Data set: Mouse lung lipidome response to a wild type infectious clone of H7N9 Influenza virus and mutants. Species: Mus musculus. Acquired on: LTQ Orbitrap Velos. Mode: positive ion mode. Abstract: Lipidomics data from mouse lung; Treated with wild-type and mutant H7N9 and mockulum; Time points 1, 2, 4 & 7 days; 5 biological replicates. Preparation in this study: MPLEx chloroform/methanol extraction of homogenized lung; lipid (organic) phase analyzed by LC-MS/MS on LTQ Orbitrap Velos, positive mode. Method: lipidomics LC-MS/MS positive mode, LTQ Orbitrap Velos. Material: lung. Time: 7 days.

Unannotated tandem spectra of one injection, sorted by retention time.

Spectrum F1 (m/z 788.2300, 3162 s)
Product m/z	I
120.9661	17
145.9979	2
164.0082	45
184.0732	60
185.0770	4
339.2897	5
355.0697	3
463.2218	3
603.5339	12
625.5182	19
647.5002	100
665.5109	4
745.4769	28

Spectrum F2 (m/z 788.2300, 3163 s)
Product m/z	I
183.9824	10
355.0506	8
371.0727	9
429.0616	4
445.1368	5
603.5675	17
646.6051	3
647.5277	100
648.5292	3
665.6149	8
728.5402	4
729.5673	2
744.6234	4
745.4783	97
746.1477	5
770.5375	3

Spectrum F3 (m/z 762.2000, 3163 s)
Product m/z	I
164.0081	5
184.0732	100
185.0767	34
186.0775	24
187.0807	3
621.4849	10
719.4597	3

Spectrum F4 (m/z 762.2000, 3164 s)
Product m/z	I
184.0562	100
185.0459	39
186.0363	32
187.0963	5
355.0674	14
356.0478	7
357.0551	13
371.0944	13
372.0833	6
373.0923	14
429.0832	4
430.1771	3
431.0668	5
445.1426	4
446.1176	3
447.2128	6
621.5411	29
719.4941	31

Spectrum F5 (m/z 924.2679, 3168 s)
Product m/z	I
207.0082	3
267.0397	3
281.0334	7
292.7230	2
355.1207	19
355.9874	3
371.0712	13
429.1453	52
445.2485	4
503.1308	15
504.1891	4
519.2350	5
552.5396	4
577.3385	8
739.6417	2
786.7860	3
889.1172	100
905.8888	3

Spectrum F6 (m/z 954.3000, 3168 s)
Product m/z	I
266.9775	19
280.9846	12
340.9938	12
355.1034	31
356.1890	30
357.1510	24
371.1439	31
373.2285	11
429.1797	100
430.1487	48
431.1705	57
445.2504	11
447.1025	24
504.1316	10
520.1666	13
653.1927	13
890.8201	32
891.4271	45

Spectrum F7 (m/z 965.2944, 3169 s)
Product m/z	I
298.0414	15
336.1096	14
349.3111	12
373.3534	12
422.1604	14
433.4896	19
627.1038	15
683.5393	9
709.4382	10
717.5897	8
782.6085	100
783.5011	13
816.4346	18
848.5123	11
905.8069	8
910.7819	15
933.3071	30
947.8728	19

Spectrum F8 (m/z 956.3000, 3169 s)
Product m/z	I
268.1079	21
355.0875	34
356.0615	16
357.0739	54
371.1151	23
372.2624	24
373.1011	23
374.1561	24
429.1525	40
430.1102	35
431.0692	97
432.1912	53
447.1978	17
505.2057	20
655.2545	34
791.0067	26
892.3159	45
893.2721	100

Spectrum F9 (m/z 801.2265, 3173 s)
Product m/z	I
184.0146	100
185.0613	10
415.9089	9
580.1797	9
616.6830	10
629.6222	10
630.5734	9
659.5083	73
660.6704	67
672.8334	12
741.3597	57
742.6111	54
743.6348	20
757.5005	19
758.4962	12
765.6766	9
782.6700	75
783.6824	60

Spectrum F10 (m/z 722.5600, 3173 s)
Product m/z	I
124.9998	3
146.9819	5
184.0733	100
185.0770	25
186.0777	11

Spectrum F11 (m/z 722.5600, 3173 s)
Product m/z	I
184.0192	100
185.0060	30
186.0049	12
362.2476	11
364.2524	6
597.5251	2
598.5338	28
704.4908	4

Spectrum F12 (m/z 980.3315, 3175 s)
Product m/z	I
355.0221	56
371.0150	37
429.1462	84
467.1409	39
558.4569	40
653.9282	42
654.8921	35
780.8273	35
839.6105	35
920.2551	73
922.5282	46
936.5583	51
937.5149	37
946.4227	46
950.3229	44
962.8940	75
964.0350	42
980.3341	100

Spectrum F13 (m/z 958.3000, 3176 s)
Product m/z	I
355.2244	22
357.0592	61
358.1589	45
359.1090	56
371.4004	17
372.3611	26
431.0918	78
432.1720	44
433.1687	51
434.2682	24
435.1051	20
446.1596	13
448.2141	17
505.2574	16
678.2417	17
895.1110	100
914.4696	12
939.9152	29

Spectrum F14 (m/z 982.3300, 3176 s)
Product m/z	I
325.0048	23
341.0118	83
414.9910	19
429.1624	100
491.4444	38
503.0212	17
609.6857	30
619.6298	23
720.5115	37
779.9003	31
806.7134	33
814.4865	18
848.6394	26
921.9735	65
924.8920	30
950.4713	28
964.1447	41
964.7937	27

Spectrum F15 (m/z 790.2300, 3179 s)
Product m/z	I
184.0082	29
281.0844	2
355.1312	3
357.1454	3
371.1974	4
373.0641	3
429.0774	3
445.1642	5
503.0859	6
550.2747	4
605.5649	40
648.5427	16
649.5415	100
741.2325	8
746.5059	18
747.5552	5
755.3341	2
772.6030	3

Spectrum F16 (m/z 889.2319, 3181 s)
Product m/z	I
283.1639	28
353.1115	68
429.0945	25
628.6987	23
629.6226	31
703.7111	34
704.7272	79
706.8379	23
770.4110	24
804.7665	100
806.6696	62
807.6532	83
828.4974	26
829.6453	72
830.7037	76
831.6687	23
870.8324	40
871.6654	96

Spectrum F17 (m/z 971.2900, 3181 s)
Product m/z	I
298.3311	19
341.3759	17
414.9705	18
430.3546	16
462.1981	15
505.0291	21
572.7180	17
650.6135	51
673.0110	15
748.9926	29
771.5687	21
859.6964	22
883.5908	16
911.5334	37
913.0408	50
936.6053	19
953.5823	50
955.3119	100

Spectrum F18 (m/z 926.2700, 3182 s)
Product m/z	I
281.0069	7
284.9217	8
355.1078	21
356.0030	12
371.1583	12
373.1963	18
429.2262	28
430.1103	16
431.1294	37
445.2101	7
446.9390	11
503.0587	5
595.4731	10
609.3638	7
653.2347	9
889.1201	16
891.2422	100
892.7238	6

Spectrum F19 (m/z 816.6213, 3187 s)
Product m/z	I
184.0481	13
579.1802	3
629.6405	4
630.6344	5
631.6271	67
632.6162	2
675.5768	100
676.4996	3
756.6270	3
757.6072	4
758.6508	36
773.6003	4
798.6837	10
816.6224	2

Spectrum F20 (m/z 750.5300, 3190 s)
Product m/z	I
266.2557	3
267.2785	3
364.2562	75
365.2480	100
366.2142	50
366.8389	2
385.2556	19
386.2736	40
387.2563	30
388.2645	3
609.5430	9
731.5571	2
732.5537	41

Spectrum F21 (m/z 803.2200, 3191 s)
Product m/z	I
184.0321	70
383.2646	19
548.3171	31
549.4833	30
563.0914	29
617.5709	23
618.7078	20
620.6678	22
638.1706	31
661.6515	20
743.5372	62
744.6746	100
745.5880	26
759.6006	26
770.5806	40
771.6503	35
784.7592	38
785.7136	59

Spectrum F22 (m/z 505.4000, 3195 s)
Product m/z	I
184.0435	31
281.0579	55
281.9686	33
282.9928	100
343.1017	18
364.3217	11
407.3281	15
417.0883	41
445.4086	27
446.2969	12
447.2141	13
460.2840	66
469.4927	14
487.4721	79
488.4588	42
489.2344	31
490.1969	12
497.2380	11

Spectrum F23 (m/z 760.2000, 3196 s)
Product m/z	I
184.0520	100
185.0680	19
186.0439	2
266.9682	2
355.1275	14
371.0691	17
429.1717	2

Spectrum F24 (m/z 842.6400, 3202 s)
Product m/z	I
184.1171	6
305.9616	8
502.3346	3
562.3280	3
586.3427	4
655.5956	14
656.6766	14
657.5897	100
658.6376	3
659.5986	6
701.5979	43
744.6163	5
779.6139	3
782.5781	5
783.6456	46
784.6512	9
824.6353	10
825.5204	3

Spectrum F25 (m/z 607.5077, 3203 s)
Product m/z	I
171.1656	2
173.1306	2
187.1378	3
211.1328	3
261.2861	3
267.2228	2
277.2204	3
279.2439	89
291.2166	3
293.2896	3
309.2217	5
495.2646	11
549.5645	2
551.3260	100
552.2963	2
571.5930	3
589.5302	12
590.5126	6

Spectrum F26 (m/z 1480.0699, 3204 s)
Product m/z	I
720.5750	45
721.5719	65
722.6121	38
734.6718	13
735.6416	12
736.6133	15
748.6194	12
758.6200	68
759.5845	100
760.6709	65
772.5219	13
773.7036	13
774.7213	8
790.5690	5
904.8951	5
943.3710	5
1421.1926	6
1461.7452	5

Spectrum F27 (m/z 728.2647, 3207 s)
Product m/z	I
184.0672	2
355.0919	4
371.1617	6
445.1288	9
487.2809	38
488.2547	12
545.5479	8
547.6743	6
565.7263	2
607.5818	7
608.6259	5
629.5492	100
630.5502	70
668.6483	12
669.5352	67
710.6176	2

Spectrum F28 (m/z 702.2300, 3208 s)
Product m/z	I
106.8466	6
129.8892	7
161.8333	5
180.8883	5
184.0730	100
212.0080	6
279.2148	6
332.1988	6
355.0685	8
357.0668	12
394.3623	6
416.2540	5
546.7495	7
588.2300	5

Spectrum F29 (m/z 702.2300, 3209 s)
Product m/z	I
184.0380	15
223.0244	20
224.0569	8
355.1802	24
356.1740	17
357.0987	34
371.0565	55
372.0760	46
373.1139	100
430.1294	7
431.1378	21
445.1053	47
446.1297	34
447.1081	83
521.2018	22
683.7894	8
684.6896	16
685.6647	11

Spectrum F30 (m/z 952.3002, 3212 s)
Product m/z	I
264.9325	6
267.0883	15
281.0214	26
340.9864	30
352.9978	4
355.0816	75
371.0511	34
429.0564	100
429.7316	4
445.0831	28
503.1613	4
519.0911	9
577.2004	9
593.2072	6
888.4683	8
889.1853	31
934.1387	10
934.9860	5

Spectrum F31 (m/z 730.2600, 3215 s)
Product m/z	I
184.0732	49
266.2843	100

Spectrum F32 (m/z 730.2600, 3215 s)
Product m/z	I
184.0110	29
266.2288	100
267.0554	3
268.2262	10
373.1728	2
420.3724	4
489.2982	2
589.5121	7
631.5746	8
632.5703	2
670.5146	13
671.5647	7
687.5105	3
711.7396	2
712.5847	3

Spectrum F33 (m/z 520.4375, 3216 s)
Product m/z	I
183.8995	6
297.0328	5
339.2198	3
457.2828	2
475.3329	100
476.2503	3
502.5725	43
503.3211	20
504.1714	4

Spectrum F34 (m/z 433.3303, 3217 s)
Product m/z	I
99.0824	17
127.1046	52
141.0857	65
149.0334	19
208.8408	4
211.0216	5
275.0508	100
287.9393	4
289.1263	95
293.1342	25
307.2174	25
318.9771	7
320.9203	63
322.9239	48
344.0913	4
344.9878	7
415.4129	19
416.3544	8

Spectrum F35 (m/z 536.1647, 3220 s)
Product m/z	I
147.0657	5
149.0449	60
167.0555	13
221.0844	13
223.0636	11
225.0430	5
239.0949	6
281.0514	80
299.0620	100
326.9659	8
341.0182	11
344.9765	27
355.0700	3
359.0289	16
415.0370	41

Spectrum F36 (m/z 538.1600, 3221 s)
Product m/z	I
149.0450	100
150.0436	12
151.0417	27
167.0555	20
221.0843	15
281.0513	61
282.0518	28
283.0486	74
299.0620	78
300.0624	38
301.0591	90
328.9634	13
343.0161	11
344.9760	18
345.9764	12
346.9743	42
361.0261	16
417.0352	29

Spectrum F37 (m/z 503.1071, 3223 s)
Product m/z	I
147.0657	8
149.0448	100
167.0553	21
221.0840	21
225.0436	2
239.0947	8
264.2671	3
281.0511	62
299.0617	79
324.9831	2
326.9652	14
341.0180	16
344.9761	45
359.0281	21
362.2789	2
415.0363	39

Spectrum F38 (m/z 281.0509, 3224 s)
Product m/z	I
113.0426	6
130.9952	6
149.0471	13
155.0528	8
165.0967	15
181.2021	4
193.0900	7
205.1012	4
206.2440	10
219.9240	4
221.1816	100
235.2722	15
239.2578	6
262.3197	6
263.1897	65
264.2942	11
264.9615	5
266.9791	10

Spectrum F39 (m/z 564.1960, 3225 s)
Product m/z	I
239.1954	22
251.1958	13
346.2433	13
402.0285	11
415.1955	12
424.0782	10
444.0535	14
445.0530	100
475.0107	25
476.0790	29
488.7333	9
490.4305	11
501.4948	15
518.8980	46
519.5370	25
545.4817	30
546.5743	81
547.4365	51

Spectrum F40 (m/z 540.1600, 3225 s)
Product m/z	I
149.0449	63
151.0416	46
167.0553	16
281.0514	23
282.0516	25
283.0485	87
284.0485	29
285.0453	32
299.0616	29
300.0617	23
301.0591	100
302.0597	31
303.0566	43
346.9732	20
348.9713	19
417.0344	26
418.0356	19
419.0323	69

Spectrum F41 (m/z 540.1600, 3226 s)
Product m/z	I
281.0788	2
282.0683	3
283.0673	11
284.0514	4
285.0621	6
506.2750	3
507.1776	37
522.3291	8
523.1539	100
523.8772	5

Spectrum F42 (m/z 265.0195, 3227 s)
Product m/z	I
97.1085	9
117.1215	7
139.1732	5
151.1024	9
163.0246	11
169.0697	5
177.0440	8
185.1198	14
186.9411	8
205.1540	6
219.2168	14
223.2401	19
229.1160	6
233.0998	10
237.1814	17
247.1312	100
247.9843	11
254.8661	7

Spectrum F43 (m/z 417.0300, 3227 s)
Product m/z	I
94.9766	2
103.0948	2
134.0142	3
196.1475	2
205.1582	2
208.2641	3
211.2436	2
237.8603	2
299.8391	3
326.9654	4
327.9577	4
328.9636	29
344.9759	18
345.9768	17
346.9742	100
401.0027	5
414.9368	3
417.0346	73

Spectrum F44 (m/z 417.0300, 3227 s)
Product m/z	I
143.0946	3
325.1906	2
327.0598	15
327.9509	20
328.9782	100
330.0263	8
340.3316	2
341.9406	2
347.1239	3
371.2496	2
372.3234	5
381.4206	3
399.3943	8
401.0790	8

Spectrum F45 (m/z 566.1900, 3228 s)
Product m/z	I
177.0556	8
251.0291	7
281.2618	5
311.1051	100
385.1353	4
424.3066	3
445.1558	2
446.6905	6
503.5020	10
520.6553	10
521.2783	24
522.0864	3
523.1873	2
547.5972	4
548.5081	8
549.3885	6

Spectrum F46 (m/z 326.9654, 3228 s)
Product m/z	I
98.9845	2
296.9169	1
311.9415	2
326.9657	100

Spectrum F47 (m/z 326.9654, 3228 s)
Product m/z	I
110.9670	3
163.1371	3
174.9641	8
249.8473	2
250.9444	100
251.7952	3
253.1840	3
267.1154	3
268.3206	3
269.1052	2
280.1279	3
281.1690	5
308.3109	6
309.2228	13
309.9814	4

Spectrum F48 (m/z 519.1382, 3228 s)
Product m/z	I
147.0655	5
149.0448	72
167.0554	13
221.0844	13
223.0636	8
225.0432	6
239.0948	5
281.0512	79
299.0618	100
326.9655	7
341.0175	9
344.9761	35
359.0292	13
415.0371	19

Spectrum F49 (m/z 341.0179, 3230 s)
Product m/z	I
91.0572	2
324.9868	35
341.0181	100

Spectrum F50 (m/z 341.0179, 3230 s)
Product m/z	I
196.1177	4
209.0601	4
215.2686	4
221.0494	6
227.2058	5
259.1189	5
267.0195	13
275.3217	6
281.1731	12
282.3214	4
285.2330	5
296.0121	4
299.2237	7
306.1875	6
323.2375	22
325.0523	100
326.0240	69
326.8649	10

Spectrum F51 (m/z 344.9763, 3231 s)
Product m/z	I
115.0643	15
175.2147	14
196.0331	14
197.1219	16
240.9634	14
246.1833	15
257.1309	16
263.2877	14
267.3104	18
282.2764	36
283.3083	15
300.2549	89
303.0023	100
326.3092	20
327.1713	77
329.1015	43
330.2282	21
335.8159	36

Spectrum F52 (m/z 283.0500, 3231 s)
Product m/z	I
111.0928	4
141.1764	5
154.9766	5
177.1531	11
183.0407	4
199.2079	4
201.0231	7
202.9715	3
209.0974	5
212.9685	4
225.1199	13
227.1039	4
237.1462	5
240.0869	4
241.1746	10
247.2843	15
265.1614	100
267.0509	12

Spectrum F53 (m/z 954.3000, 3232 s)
Product m/z	I
267.1028	23
282.1515	31
341.0513	25
355.1552	69
357.1425	36
371.2462	23
372.0487	28
373.1610	31
429.0748	33
430.2307	90
431.1543	35
446.2686	33
612.7455	34
890.3750	32
891.2117	100
935.7629	28
936.8757	32
937.6501	43

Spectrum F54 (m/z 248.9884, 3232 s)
Product m/z	I
107.0302	12
137.1277	12
149.0960	10
165.1902	3
173.0618	11
174.9650	5
176.1169	21
178.2098	14
189.1449	18
203.2276	15
205.0514	26
207.0202	15
231.2318	100
237.0524	4
238.0496	4
238.9456	36

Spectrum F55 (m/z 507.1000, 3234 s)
Product m/z	I
221.0491	6
222.0449	4
223.0699	10
281.0869	20
282.0557	15
282.9938	67
284.0058	27
285.0914	41
343.0878	7
344.0320	5
345.0715	10
417.0785	11
418.0618	7
419.0026	40
461.3411	17
462.3344	100
490.5386	4
491.1743	4

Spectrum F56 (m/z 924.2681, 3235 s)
Product m/z	I
427.0219	28
429.1702	43
478.2370	41
480.2547	34
490.3103	32
493.3938	29
553.3547	35
554.4447	40
657.3584	31
669.3949	71
806.7216	40
862.3866	36
865.7732	32
867.6411	30
889.2604	62
890.1652	77
906.7526	43
907.7377	100

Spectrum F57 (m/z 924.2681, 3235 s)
Product m/z	I
269.0774	23
281.0729	20
429.0916	28
478.3824	61
563.1430	19
577.2057	28
582.5779	22
642.6149	42
739.6396	30
837.7596	20
864.7203	100
865.7068	24
880.8915	26
882.5854	19
889.1667	97
892.4146	21
906.1036	77
907.1495	33

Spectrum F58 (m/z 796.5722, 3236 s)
Product m/z	I
183.9745	51
412.2511	6
505.3200	4
655.5319	22
673.5614	10
737.4963	4
753.5061	100
754.5476	3

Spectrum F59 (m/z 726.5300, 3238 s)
Product m/z	I
361.2836	17
362.2779	31
363.2958	24
364.2827	75
365.2482	100
366.2297	55
366.8818	3
585.5520	4
667.5416	3
681.4062	2
708.5582	34

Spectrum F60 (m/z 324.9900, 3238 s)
Product m/z	I
309.9636	1
324.9870	100
